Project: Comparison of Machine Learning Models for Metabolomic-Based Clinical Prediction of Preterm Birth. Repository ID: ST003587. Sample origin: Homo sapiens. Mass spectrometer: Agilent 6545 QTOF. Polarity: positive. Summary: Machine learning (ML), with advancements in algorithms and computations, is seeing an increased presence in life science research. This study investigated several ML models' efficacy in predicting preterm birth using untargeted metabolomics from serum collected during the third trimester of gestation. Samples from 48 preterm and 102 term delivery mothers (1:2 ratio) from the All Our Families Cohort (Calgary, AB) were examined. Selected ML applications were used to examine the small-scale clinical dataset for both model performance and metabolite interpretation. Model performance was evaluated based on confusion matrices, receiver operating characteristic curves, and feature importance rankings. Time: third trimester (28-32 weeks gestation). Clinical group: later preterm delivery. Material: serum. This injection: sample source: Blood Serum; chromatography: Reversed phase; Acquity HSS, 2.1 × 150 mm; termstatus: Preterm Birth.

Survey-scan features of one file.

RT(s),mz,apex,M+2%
267,171.100,9.5e2,-
267,347.159,7.9e2,-
267,275.137,2.9e3,27
267,255.119,1.6e3,-
267,511.286,6.1e2,-
268,455.261,1.9e3,-
268,242.149,8.7e2,-
268,257.098,2.5e3,-
268,475.289,7.8e2,-
268,303.166,6.2e2,-
268,209.115,1.3e3,-
268,217.105,7.9e2,-
268,212.117,7.8e2,-
268,476.303,6.0e2,-
268,207.098,2.0e3,-
268,285.129,1.3e3,-
268,561.810,1.0e3,-
268,874.501,8.2e2,-
269,513.302,1.9e3,-
269,254.174,1.1e3,-
269,251.088,1.1e3,-
269,153.090,6.2e2,-
269,407.223,2.1e3,-
269,223.153,1.2e3,-
269,258.131,1.1e3,-
269,583.824,5.7e2,-
269,240.179,2.6e3,-
269,267.119,2.2e3,-
269,185.128,1.9e3,-
269,552.806,1.6e3,-
270,174.127,3.6e3,-
270,241.104,3.0e3,-
270,205.083,1.4e3,-
270,179.067,8.6e2,-
270,562.312,7.1e2,-
270,175.076,1.1e3,-
270,120.080,5.6e2,-
271,260.154,2.1e3,-
271,818.476,1.7e3,-
271,194.115,1.5e3,-
272,567.326,5.9e2,-
272,553.307,1.2e3,-
272,186.112,5.9e2,-
272,166.086,5.8e2,-
272,289.160,7.6e2,-
272,609.343,7.4e2,-
272,617.846,6.3e2,-
272,504.278,5.6e2,-
273,565.281,6.6e2,-
273,248.125,7.3e2,-
273,123.043,6.5e2,-
274,269.098,1.0e3,-
274,295.114,5.7e2,-
274,170.117,1.4e3,-
274,386.203,9.7e2,-
274,253.140,8.8e2,-
274,129.091,2.3e3,-
274,617.345,1.1e3,-
274,588.373,7.0e2,-
275,240.156,9.1e2,-
275,213.073,9.0e2,-
275,559.813,6.4e2,-
275,608.340,1.7e3,-
275,566.329,1.2e3,-
275,421.202,6.8e2,-
275,377.176,5.9e2,-
275,224.127,7.7e2,-
275,180.101,6.9e2,-
276,525.286,4.0e3,-
276,358.208,8.9e2,-
276,283.162,1.0e3,-
276,324.143,7.7e2,-
276,347.166,2.4e3,-
276,273.130,2.0e3,-
276,402.235,9.5e2,-
276,196.095,9.1e2,-
276,199.130,8.7e2,-
276,138.062,5.8e2,-
277,255.120,2.9e3,-
277,265.104,9.6e2,-
277,104.043,9.1e2,-
278,331.209,2.2e3,-
278,117.549,2.0e3,-
278,128.107,1.9e3,-
278,150.089,1.6e3,-
278,239.070,1.2e3,-
278,58.065,8.6e2,-
278,227.088,8.1e2,-
278,249.109,1.7e3,-
278,236.125,9.4e2,-
278,451.249,1.2e3,-
278,615.346,5.7e2,-
279,225.073,3.2e3,-
279,239.088,2.8e3,-
279,203.044,1.2e3,-
279,672.879,8.3e2,-
279,192.101,9.1e2,-
279,531.801,7.2e2,-
279,97.064,6.8e2,-
279,135.080,5.6e2,-
279,234.123,1.9e3,-
279,663.874,1.4e3,-
280,195.099,3.9e3,-
280,929.544,8.6e2,-
280,720.410,8.1e2,-
280,609.307,6.0e2,-
280,199.027,7.1e2,-
280,120.531,6.9e2,-
280,750.425,5.8e2,-
281,205.044,1.7e3,-
281,233.114,1.5e3,-
281,279.119,1.1e3,-
281,719.408,1.3e3,-
282,728.413,1.1e3,-
282,250.143,9.6e2,-
282,262.088,5.9e2,-
282,291.080,5.6e2,-
282,397.158,3.2e3,28
282,229.106,2.7e3,-
282,719.909,1.2e3,-
282,213.073,1.0e3,-
282,261.157,6.1e2,-
283,471.736,2.3e3,-
283,163.549,1.5e3,-
283,211.057,1.3e3,-
283,211.131,5.7e2,-
283,569.313,2.5e3,-
283,386.204,1.2e3,-
283,143.036,1.0e3,-
283,143.117,6.9e2,-
283,335.136,1.6e3,-
283,189.050,7.5e2,-
283,103.054,7.1e2,-
283,670.881,5.7e2,-
284,784.448,8.4e2,-
284,774.942,1.2e3,-
284,727.411,5.9e2,-
284,160.075,5.6e2,-
284,624.369,1.9e3,-
284,219.098,1.6e3,-
284,736.438,7.6e2,-
285,283.114,1.1e3,-
285,921.428,8.8e2,-
285,726.414,5.9e2,-
285,238.143,1.6e3,-
285,343.135,1.2e3,-
285,608.756,1.1e3,-
285,320.463,6.9e2,-
285,597.765,1.4e3,-
285,783.947,1.0e3,-
285,411.495,1.0e3,-
285,677.397,1.0e3,-
285,253.140,9.9e2,-
285,461.217,9.7e2,-
285,301.161,6.7e2,-
285,840.483,5.9e2,-
286,735.436,1.6e3,-
286,775.443,1.2e3,-
286,536.729,7.8e2,-
286,363.478,1.3e3,-
286,554.249,1.2e3,-
286,839.480,1.1e3,-
286,544.712,9.5e2,-
286,361.148,6.9e2,-
286,414.234,5.7e2,-
286,307.113,5.5e2,-
286,525.738,2.0e3,-
286,587.335,7.6e2,-
287,830.476,1.2e3,-
287,382.485,1.1e3,-
287,834.495,7.8e2,-
287,495.276,7.2e2,-
287,126.091,2.3e3,-
287,239.088,2.2e3,-
287,251.175,1.4e3,-
287,121.088,9.5e2,-
287,554.751,7.3e2,-
287,391.192,1.5e3,-
287,131.001,8.1e2,-
287,831.478,7.3e2,-
287,642.869,6.6e2,-
287,315.143,6.3e2,-
287,267.155,6.2e2,-
288,355.135,3.8e3,-
288,261.066,6.6e2,-
288,782.450,5.6e2,-
288,655.278,1.9e3,-
288,345.150,1.6e3,-
288,698.903,6.2e2,-
288,269.135,3.2e3,-
288,666.270,2.3e3,-
288,449.837,1.3e3,-
288,301.456,1.0e3,-
288,886.511,9.0e2,-
288,674.252,8.6e2,-
288,861.492,5.5e2,-
289,864.407,2.5e3,-
289,306.205,2.1e3,-
289,432.707,1.2e3,-
289,895.516,8.8e2,-
289,451.680,8.6e2,-
289,576.215,7.4e2,-
289,161.057,7.1e2,-
289,251.124,3.2e3,-
289,197.078,1.0e3,-
289,565.224,8.2e2,-
289,698.403,6.8e2,-
289,165.088,2.6e3,-
289,249.109,1.4e3,-
289,215.125,1.1e3,-
289,422.242,9.1e2,-
289,886.010,7.7e2,-
290,318.163,1.5e3,-
290,613.338,1.2e3,-
290,475.324,1.4e3,-
290,191.067,1.1e3,-
290,257.099,1.1e3,-
290,788.464,6.9e2,-
290,754.437,6.6e2,-
290,837.482,6.2e2,-
290,123.080,1.7e3,-
290,195.118,1.7e3,-
290,95.085,1.6e3,-
290,263.086,1.1e3,-
290,203.065,9.2e2,-
290,941.544,8.9e2,-
290,140.546,8.8e2,-
290,120.033,8.2e2,-
290,950.547,7.1e2,-
290,197.048,6.2e2,-
290,887.013,6.0e2,-
291,201.111,2.4e3,-
291,224.125,1.4e3,-
291,151.075,1.2e3,-
291,183.101,7.6e2,-
291,184.133,5.8e2,-
291,105.070,5.5e2,-
291,109.101,8.0e2,-
291,483.775,6.6e2,-
291,233.115,6.2e2,-
291,355.210,3.5e3,-
291,297.179,8.8e2,-
291,957.567,8.8e2,-
292,212.125,2.0e3,-
292,137.059,1.0e3,-
292,247.054,1.0e3,-
292,317.156,1.7e3,-
292,483.274,8.8e2,-
292,809.470,6.1e2,-
292,172.133,1.9e3,-
292,846.502,1.1e3,-
292,372.224,7.6e2,-
292,231.122,7.3e2,-
292,753.936,5.6e2,-
292,997.077,5.6e2,-
293,229.104,4.2e3,-
293,352.164,2.2e3,-
293,360.174,8.5e2,-
293,538.808,1.2e3,-
293,257.136,6.6e2,-
294,315.136,8.3e2,-
294,182.087,1.0e3,-
294,227.088,9.0e2,-
294,809.971,5.7e2,-
294,309.130,8.3e2,-
295,594.844,9.6e2,-
295,483.286,5.9e2,-
295,239.124,3.7e3,-
295,268.151,1.7e3,-
296,199.094,2.3e3,-
296,340.176,1.6e3,-
296,297.093,1.3e3,-
296,182.190,1.3e3,-
296,486.189,1.1e3,-
296,971.371,6.2e2,-
296,657.371,5.7e2,-
296,217.154,4.2e3,-
296,348.206,1.7e3,-
296,594.343,1.3e3,-
296,177.547,5.6e2,-
296,705.411,1.6e3,-
296,387.161,1.5e3,-
296,435.218,1.0e3,-
297,649.876,1.3e3,-
297,178.086,9.6e2,-
297,238.143,7.6e2,-
297,345.187,6.5e2,-
297,159.092,6.4e2,-
297,327.140,3.8e3,-
298,169.086,1.0e3,-
298,191.115,9.2e2,-
298,279.180,1.1e3,-
298,140.094,9.4e2,-
298,382.187,9.3e2,-
298,132.080,6.1e2,-
298,263.124,5.6e2,-
299,465.265,3.0e3,-
299,213.145,1.3e3,-
299,109.064,8.9e2,-
299,761.947,6.4e2,-
299,207.062,5.7e2,-
299,742.301,5.5e2,-
299,211.130,2.2e3,-
300,760.944,1.2e3,-
300,165.089,7.8e2,-
300,169.549,7.4e2,-
300,706.413,5.8e2,-
300,281.098,2.4e3,-
300,207.098,2.3e3,-
300,231.122,2.1e3,-
301,196.094,1.3e3,-
301,816.479,1.2e3,22
301,164.557,1.1e3,-
301,362.189,1.4e3,-
301,204.103,6.4e2,-
301,873.014,6.0e2,-
302,761.447,1.1e3,-
302,816.980,1.0e3,-
302,175.073,1.0e3,-
302,105.033,6.4e2,-
302,219.061,6.0e2,-
302,279.119,1.4e3,-
302,872.513,1.1e3,-
302,95.085,6.4e2,-
303,111.080,2.2e3,-
303,429.169,5.5e2,-
303,235.093,2.5e3,-
303,361.182,2.2e3,-
303,171.101,6.9e2,-
303,181.083,3.4e3,-
303,153.090,1.2e3,-
303,257.098,9.2e2,-
303,114.091,9.2e2,-
303,123.091,8.5e2,-
303,404.201,7.5e2,-
304,927.546,9.9e2,-
304,219.098,8.1e2,-
304,983.079,6.9e2,-
305,199.094,2.8e3,-
305,872.012,8.8e2,-
305,401.176,3.0e3,-
305,221.114,1.6e3,-
305,244.107,8.7e2,-
305,238.143,8.4e2,-
305,479.244,8.1e2,-
305,509.291,1.6e3,-
305,392.232,1.4e3,-
305,263.086,5.7e2,-
306,150.089,2.1e3,-
306,177.088,2.0e3,-
306,104.044,1.8e3,-
306,124.557,2.2e3,-
306,281.173,2.0e3,-
306,279.083,1.3e3,-
306,199.130,8.2e2,-
306,257.172,7.5e2,-
306,149.552,6.2e2,-
306,251.184,2.8e3,-
306,335.137,2.4e3,-
306,145.070,1.9e3,-
306,384.203,1.2e3,-
307,212.059,1.4e3,-
307,213.145,7.1e2,-
307,189.088,3.7e3,-
308,207.062,2.7e3,-
308,287.145,1.9e3,-
309,267.994,2.4e3,-
309,682.238,8.3e2,-
309,674.256,7.6e2,-
310,663.265,9.9e2,-
310,167.070,8.5e2,-
310,226.968,7.7e2,-
310,109.101,6.5e2,-
310,157.133,1.2e3,-
311,247.094,8.0e2,-
311,297.179,7.9e2,-
311,269.099,3.0e3,-
311,256.165,1.1e3,-
311,406.214,1.1e3,-
311,273.130,5.6e2,-
312,291.111,1.8e3,-
312,164.104,3.0e3,-
312,240.120,2.7e3,-
312,267.156,2.0e3,-
312,224.126,1.1e3,-
312,131.085,1.1e3,-
312,430.299,6.1e2,-
313,405.207,2.1e3,-
313,249.109,1.5e3,-
313,553.317,9.3e2,-
313,210.111,7.0e2,-
314,295.150,1.1e3,-
314,263.124,9.4e2,-
314,107.512,7.2e2,-
314,172.073,6.3e2,-
314,123.056,1.3e3,-
314,185.116,6.0e2,-
314,167.106,1.2e3,-
314,252.127,8.8e2,-
314,135.044,8.2e2,-
